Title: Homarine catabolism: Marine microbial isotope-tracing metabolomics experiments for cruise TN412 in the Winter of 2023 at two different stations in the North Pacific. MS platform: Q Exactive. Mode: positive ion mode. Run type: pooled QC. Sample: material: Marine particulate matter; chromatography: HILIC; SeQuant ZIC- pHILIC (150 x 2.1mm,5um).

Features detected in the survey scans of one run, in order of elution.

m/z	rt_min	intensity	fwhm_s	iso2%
152.071	2.30	4.0e4	7	-
201.112	2.30	3.8e4	8	-
222.124	2.30	3.7e4	5	-
384.223	2.30	3.4e4	4	-
246.134	2.30	3.3e4	9	-
202.108	2.30	3.0e4	12	-
223.096	2.30	2.8e4	5	-
104.037	2.30	2.5e4	24	-
103.095	2.30	2.4e4	10	-
245.150	2.30	2.4e4	8	-
433.259	2.31	2.0e5	5	-
312.166	2.31	2.0e5	4	-
478.317	2.31	1.5e5	5	-
450.286	2.31	1.2e5	5	-
261.121	2.31	1.1e5	5	-
178.087	2.31	1.0e5	4	-
426.197	2.31	9.9e4	4	-
275.113	2.31	8.9e4	5	-
245.139	2.31	8.7e4	4	-
358.208	2.31	8.4e4	5	-
232.155	2.31	8.3e4	4	-
455.240	2.31	8.2e4	5	-
264.144	2.31	7.9e4	5	-
204.123	2.31	7.8e4	6	-
362.254	2.31	6.9e4	6	-
225.134	2.31	5.8e4	6	-
227.128	2.31	5.7e4	5	-
227.139	2.31	5.4e4	5	-
138.066	2.31	5.2e4	9	-
256.166	2.31	4.8e4	7	-
326.181	2.31	4.5e4	5	-
183.102	2.31	4.5e4	11	-
114.128	2.31	4.4e4	94	-
156.102	2.31	4.1e4	27	-
105.070	2.31	4.0e4	11	-
123.081	2.31	3.8e4	11	-
155.107	2.31	3.3e4	8	-
125.060	2.31	3.3e4	6	-
119.061	2.31	3.3e4	5	-
203.139	2.31	2.9e4	8	-
101.080	2.31	2.6e4	5	-
142.086	2.33	1.7e5	5	-
174.113	2.33	1.4e5	8	-
192.123	2.33	1.2e5	5	-
146.980	2.33	1.2e5	11	-
99.056	2.33	1.1e5	40	-
298.150	2.33	9.7e4	6	-
165.114	2.33	8.2e4	9	-
101.071	2.33	7.5e4	12	-
228.123	2.33	7.2e4	8	-
248.164	2.33	4.4e4	6	-
180.102	2.33	4.2e4	10	-
492.324	2.33	3.1e4	20	-
215.077	2.33	2.9e4	15	-
237.124	2.33	2.8e4	7	-
101.060	2.33	2.5e4	8	-
222.113	2.33	2.4e4	13	-
62.061	2.34	8.0e4	22	-
184.133	2.34	7.1e4	5	-
193.134	2.34	6.3e4	27	-
257.153	2.34	4.6e4	15	-
154.086	2.34	4.6e4	11	-
315.301	2.34	4.2e4	13	-
130.958	2.34	3.7e4	16	-
199.097	2.34	3.3e4	6	-
274.936	2.34	3.2e4	35	-
110.072	2.34	3.1e4	27	-
394.189	2.34	3.0e4	6	-
111.044	2.36	9.4e4	8	-
157.097	2.36	2.7e4	25	-
172.097	2.36	2.7e4	25	-
125.071	2.37	1.8e5	17	-
225.207	2.37	1.5e5	31	-
90.092	2.37	1.4e5	121	-
155.070	2.37	1.1e5	7	-
402.212	2.37	5.6e4	9	-
139.018	2.37	5.6e4	18	-
436.270	2.37	3.0e4	10	-
253.924	2.37	2.9e4	16	-
150.027	2.37	2.6e4	13	-
97.992	2.37	2.5e4	28	-
570.847	2.39	2.7e4	49	-
139.988	2.39	2.4e4	11	-
329.280	2.40	4.1e4	107	-
143.040	2.40	3.2e4	17	-
716.830	2.40	2.4e4	31	-
314.181	2.42	3.6e4	12	-
312.041	2.42	3.4e4	42	-
217.089	2.42	2.4e4	4	-
112.087	2.45	8.8e4	15	-
118.123	2.45	2.5e4	7	-
77.039	2.46	3.0e4	13	-
800.812	2.46	2.7e4	13	-
95.019	2.48	3.8e4	21	-
400.916	2.48	3.4e4	17	-
158.154	2.48	3.3e4	42	-
72.045	2.48	3.0e4	28	-
358.234	2.48	2.5e4	14	-
249.133	2.49	1.2e5	20	-
140.082	2.49	2.7e4	6	-
227.235	2.49	2.4e4	9	-
109.076	2.51	3.4e4	29	-
126.103	2.51	2.8e4	9	-
226.211	2.51	2.7e4	21	-
289.126	2.51	2.6e4	17	-
610.866	2.51	2.6e4	13	-
91.051	2.51	2.4e4	14	-
402.016	2.51	2.4e4	7	-
312.202	2.52	4.4e4	19	-
548.865	2.52	3.7e4	28	-
424.864	2.52	3.4e4	31	-
203.139	2.52	2.8e4	6	-
213.093	2.54	3.2e4	31	-
69.045	2.54	3.0e4	21	-
142.123	2.56	2.7e4	17	-
286.213	2.56	2.6e4	6	-
355.369	2.56	2.5e4	7	-
268.147	2.57	3.9e4	18	-
199.181	2.57	3.2e4	90	-
89.072	2.59	1.1e5	17	-
99.045	2.59	6.7e4	17	-
243.183	2.59	3.3e4	6	-
102.055	2.59	2.8e4	24	-
112.087	2.60	8.2e4	8	-
195.088	2.60	2.8e4	23	-
79.022	2.62	5.8e4	10	-
112.175	2.62	2.8e4	7	-
112.421	2.63	4.9e4	8	-
112.051	2.63	3.9e4	6	-
313.144	2.63	2.7e4	21	-
159.113	2.65	5.6e4	16	-
216.096	2.65	3.5e4	31	-
486.865	2.65	3.2e4	66	-
399.109	2.66	3.6e4	22	-
632.848	2.66	3.4e4	34	-
354.994	2.66	3.3e4	34	-
163.076	2.66	2.7e4	27	-
261.122	2.66	2.5e4	8	-
484.898	2.69	3.1e4	42	-
654.830	2.69	2.6e4	10	-
175.097	2.71	4.1e4	41	-
270.038	2.71	3.2e4	22	-
130.958	2.71	2.6e4	33	-
318.028	2.72	3.4e4	46	-
405.199	2.72	3.4e4	28	-
124.053	2.74	3.1e4	7	-
260.113	2.75	9.8e4	39	-
99.092	2.75	4.1e4	26	-
340.348	2.75	2.6e4	15	-
297.041	2.77	2.7e4	11	-
233.112	2.77	2.5e4	29	-
242.223	2.79	3.0e4	28	-
88.051	2.79	2.6e4	13	-
65.027	2.79	2.4e4	17	-
167.154	2.82	2.7e4	16	-
365.207	2.83	3.1e4	28	-
244.191	2.83	3.0e4	18	-
360.987	2.83	2.5e4	9	-
226.053	2.86	2.5e4	6	-
213.123	2.86	2.4e4	17	-
112.087	2.88	7.5e4	15	-
228.232	2.88	4.2e4	84	-
384.403	2.88	2.9e4	61	-
139.050	2.88	2.8e4	6	-
384.359	2.88	2.7e4	11	-
332.186	2.88	2.6e4	10	-
168.123	2.88	2.6e4	7	-
402.016	2.88	2.4e4	16	-
97.040	2.89	1.5e5	14	-
96.081	2.89	9.7e4	38	-
112.175	2.89	2.5e4	12	-
411.989	2.91	3.3e4	9	-
548.865	2.92	3.1e4	4	-
285.200	2.92	3.1e4	34	-
253.924	2.92	2.7e4	22	-
237.912	2.92	2.4e4	7	-
151.012	2.94	2.9e4	11	-
103.956	2.95	3.2e4	17	-
157.097	2.95	2.6e4	13	-
233.915	2.97	9.6e4	17	-
398.994	2.97	5.9e4	26	-
149.014	2.97	4.8e4	24	-
339.921	2.97	2.6e4	17	-
355.935	2.98	2.2e5	60	-
84.064	2.98	9.9e4	104	-
235.913	2.98	7.7e4	19	-
357.968	2.98	4.4e4	20	-
107.071	2.98	4.2e4	40	-
340.268	2.98	3.8e4	107	-
239.149	2.98	3.7e4	37	-
400.992	2.98	3.4e4	17	-
154.086	2.98	2.8e4	17	-
210.134	2.98	2.4e4	10	-
163.076	2.98	2.3e4	7	-
384.978	3.00	4.4e4	26	-
399.109	3.00	2.8e4	11	-
101.060	3.00	2.8e4	28	-
85.077	3.03	5.2e4	6	-
112.200	3.03	3.1e4	34	-
87.092	3.05	1.6e5	5	-
